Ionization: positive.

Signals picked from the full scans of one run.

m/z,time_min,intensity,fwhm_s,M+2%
100.511,3.04,9.1e0,5,-
229.159,3.09,3.8e1,8,-
110.020,3.09,1.1e1,8,-
116.075,3.10,9.3e0,7,-
114.972,3.11,1.3e1,4,-
229.156,3.13,2.7e1,4,-
100.507,3.15,1.0e1,5,-
111.990,3.16,1.1e1,6,-
192.069,3.19,1.9e1,3,-
158.008,3.20,2.1e1,6,-
156.969,3.20,9.1e0,4,-
113.061,3.21,1.5e1,3,-
483.049,3.22,2.9e1,3,-
229.162,3.22,1.2e1,2,-
165.060,3.22,1.2e1,2,-
442.203,3.22,1.0e1,3,-
159.972,3.23,1.4e1,3,-
307.169,3.24,4.4e1,4,-
117.935,3.25,9.1e0,3,-
156.973,3.26,1.7e1,4,-
171.997,3.26,1.1e1,4,-
743.217,3.27,1.3e1,6,-
110.018,3.28,1.3e1,5,-
115.969,3.28,1.0e1,4,-
141.966,3.29,3.6e1,5,-
145.934,3.29,1.6e1,23,-
102.015,3.29,1.4e1,15,-
169.985,3.29,1.4e1,3,-
494.172,3.30,1.9e1,3,-
757.222,3.33,2.5e1,3,-
261.147,3.34,2.7e1,2,-
158.009,3.36,2.6e1,5,-
141.962,3.37,3.4e1,19,-
581.160,3.37,1.2e1,2,-
227.170,3.37,1.1e1,3,-
599.156,3.40,2.7e1,4,-
552.251,3.40,1.8e1,2,-
143.964,3.41,9.1e0,7,-
147.050,3.42,2.8e1,5,-
259.114,3.42,1.7e1,6,-
115.965,3.42,1.1e1,3,-
341.138,3.42,1.1e1,2,-
112.961,3.43,1.2e1,5,-
110.022,3.44,1.1e1,2,-
100.512,3.44,1.0e1,5,-
158.006,3.45,2.7e1,11,-
162.024,3.48,1.0e1,2,-
583.160,3.50,1.6e1,4,-
159.968,3.51,1.0e1,5,-
236.944,3.51,9.1e0,3,-
115.967,3.53,1.1e1,6,-
154.999,3.53,9.1e0,3,-
127.078,3.55,2.9e1,3,-
743.212,3.55,2.7e1,3,-
111.990,3.55,1.2e1,4,-
279.143,3.56,4.2e1,3,-
262.119,3.56,1.7e1,2,-
114.968,3.56,9.6e0,3,-
603.143,3.59,3.8e1,4,-
437.184,3.59,2.1e1,7,-
318.034,3.59,1.7e1,5,-
597.156,3.60,3.7e1,4,-
635.070,3.60,3.2e1,3,-
564.136,3.60,2.7e1,3,-
609.108,3.60,2.1e1,3,-
634.567,3.60,1.4e1,4,-
598.140,3.61,1.0e1,3,-
647.144,3.62,1.0e1,6,-
158.007,3.63,2.4e1,4,-
130.161,3.64,1.3e1,4,-
457.116,3.64,1.2e1,6,-
110.022,3.64,1.0e1,7,-
130.012,3.65,1.1e1,11,-
431.102,3.66,9.1e0,4,-
111.022,3.68,3.0e1,28,-
191.144,3.68,1.2e1,4,-
580.163,3.68,1.1e1,4,-
147.047,3.69,1.8e1,3,-
773.210,3.70,3.3e1,2,-
114.972,3.70,1.4e1,5,-
128.953,3.71,4.2e1,16,-
130.008,3.71,1.3e1,6,-
158.007,3.72,2.5e1,5,-
145.938,3.72,1.2e1,9,-
159.964,3.73,9.1e0,6,-
130.972,3.74,4.6e1,11,-
110.021,3.76,1.3e1,5,-
141.962,3.77,3.3e1,8,-
115.964,3.78,1.2e1,3,-
265.156,3.79,3.4e1,4,-
675.084,3.79,2.0e1,8,-
451.135,3.79,1.1e1,4,-
338.555,3.80,3.4e1,6,-
636.085,3.80,1.8e1,5,-
724.079,3.80,1.0e1,3,-
597.151,3.81,4.6e1,7,-
607.600,3.81,3.8e1,7,-
1216.219,3.81,3.5e1,5,-
318.041,3.81,2.3e1,6,-
924.644,3.81,1.8e1,6,-
615.156,3.81,1.3e1,3,-
117.936,3.81,9.4e0,4,-
338.548,3.81,3.1e1,6,-
676.095,3.81,1.4e1,4,-
111.983,3.82,1.3e1,5,-
158.006,3.84,2.8e1,4,-
409.179,3.85,2.2e1,4,-
986.289,3.85,9.1e0,3,-
1214.217,3.86,4.8e1,3,-
604.136,3.86,1.7e1,3,-
461.109,3.86,1.7e1,3,-
302.218,3.86,1.4e1,4,-
1146.307,3.87,5.0e1,2,-
601.114,3.87,2.2e1,3,-
587.133,3.88,2.9e1,4,-
591.611,3.88,1.9e1,3,-
111.988,3.89,1.3e1,8,-
593.123,3.89,1.1e1,3,-
1186.247,3.89,1.0e1,3,-
233.091,3.91,3.9e1,3,-
633.150,3.92,4.0e1,4,-
666.100,3.92,3.5e1,3,-
625.154,3.92,2.5e1,3,-
349.148,3.92,1.5e1,6,-
627.164,3.92,4.5e1,3,-
635.123,3.92,2.6e1,3,-
1223.326,3.92,2.3e1,3,-
667.076,3.93,3.4e1,4,-
663.073,3.93,2.1e1,3,-
515.140,3.94,5.0e1,4,-
644.165,3.94,3.9e1,4,-
757.219,3.96,4.9e1,3,-
156.973,3.96,1.2e1,5,-
640.277,3.97,3.9e1,4,-
186.962,3.97,3.2e1,43,-
422.162,3.97,2.8e1,2,-
110.019,3.97,1.4e1,10,-
130.011,3.97,1.1e1,4,-
128.954,3.98,4.4e1,51,-
111.980,3.98,1.7e1,3,-
175.152,3.99,1.6e1,3,-
112.020,3.99,1.5e1,6,-
582.159,4.00,3.4e1,5,-
435.976,4.00,2.9e1,4,-
145.933,4.00,9.1e0,3,-
432.002,4.01,2.7e1,3,-
610.268,4.02,5.2e1,3,-
209.156,4.02,4.1e1,3,-
112.964,4.03,1.1e1,5,-
432.281,4.04,1.5e1,3,-
169.984,4.04,1.0e1,4,-
155.075,4.04,9.1e0,3,-
141.963,4.05,3.1e1,21,-
665.084,4.05,1.8e1,3,-
451.128,4.06,3.4e1,4,-
548.142,4.06,2.8e1,3,-
958.142,4.07,1.5e1,2,-
1068.116,4.08,3.0e1,2,-
422.083,4.08,1.2e1,3,-
787.237,4.09,4.3e1,3,-
158.006,4.10,2.3e1,5,-
111.985,4.10,1.4e1,2,-
610.268,4.11,3.7e1,3,-
447.101,4.12,2.9e1,4,-
151.045,4.13,2.8e1,4,-
111.024,4.13,2.6e1,6,-
957.125,4.14,9.1e0,4,-
1130.329,4.16,5.1e1,3,-
619.067,4.16,4.8e1,4,-
591.609,4.16,3.2e1,3,-
618.566,4.16,2.0e1,3,-
708.077,4.16,1.0e1,4,-
1182.226,4.17,5.2e1,4,61
664.071,4.17,5.1e1,4,-
592.606,4.17,3.6e1,5,-
330.550,4.17,3.1e1,5,-
667.093,4.17,1.3e1,3,-
154.991,4.17,9.1e0,6,-
181.055,4.19,2.7e1,3,-
145.931,4.19,1.5e1,6,-
597.160,4.21,2.8e1,3,-
171.997,4.21,1.3e1,5,-
177.058,4.22,1.1e1,4,-
186.961,4.23,3.2e1,9,-
159.969,4.23,1.3e1,9,-
110.021,4.23,1.1e1,12,-
158.006,4.25,2.0e1,5,-
337.068,4.25,1.5e1,6,-
1189.311,4.27,1.0e1,4,-
325.044,4.28,2.1e1,3,-
1836.390,4.28,1.8e1,3,-
528.039,4.28,1.3e1,3,-
1245.256,4.29,3.3e1,3,-
1213.303,4.29,2.0e1,3,-
646.076,4.29,1.7e1,3,-
1783.474,4.29,1.4e1,2,-
449.112,4.30,2.9e1,2,-
633.120,4.30,2.6e1,4,-
536.227,4.30,2.7e1,3,-
518.216,4.30,1.9e1,4,-
